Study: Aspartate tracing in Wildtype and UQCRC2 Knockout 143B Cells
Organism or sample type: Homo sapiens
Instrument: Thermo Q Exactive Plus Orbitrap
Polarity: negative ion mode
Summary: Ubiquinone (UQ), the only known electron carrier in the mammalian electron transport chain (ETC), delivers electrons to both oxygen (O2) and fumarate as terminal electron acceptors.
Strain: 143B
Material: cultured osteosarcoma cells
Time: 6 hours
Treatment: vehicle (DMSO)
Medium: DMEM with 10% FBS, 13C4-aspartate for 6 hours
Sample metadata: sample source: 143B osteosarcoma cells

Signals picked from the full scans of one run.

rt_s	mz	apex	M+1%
60	130.086	2.8e5	-
62	129.054	2.8e5	-
63	93.033	5.0e6	-
65	115.039	2.2e5	-
66	94.979	6.6e5	-
66	101.059	4.8e5	-
68	130.094	2.4e5	-
69	101.023	2.0e5	-
74	93.033	5.1e6	-
74	76.969	2.6e5	-
75	116.927	2.9e5	-
84	885.550	1.0e6	50
84	883.534	6.5e5	45
84	747.519	3.1e5	-
84	857.519	2.2e5	50
84	835.534	2.0e5	-
85	473.282	3.9e6	31
85	836.543	2.0e5	47
85	485.282	2.8e6	30
87	764.523	3.1e5	53
87	339.199	1.6e6	20
87	536.505	5.9e5	34
88	748.527	2.8e5	51
88	722.514	2.4e5	47
90	325.184	2.9e6	20
90	94.979	5.7e5	-
90	868.571	4.4e5	54
90	866.555	2.7e5	46
90	123.901	2.6e5	-
90	132.867	2.2e5	-
90	85.998	2.1e5	-
91	93.033	4.7e6	-
91	792.539	7.4e5	50
91	818.556	6.2e5	50
91	766.538	4.6e5	54
91	842.555	4.4e5	44
91	312.172	5.8e5	10
92	374.244	6.0e5	24
92	844.571	3.9e5	56
92	870.586	3.1e5	52
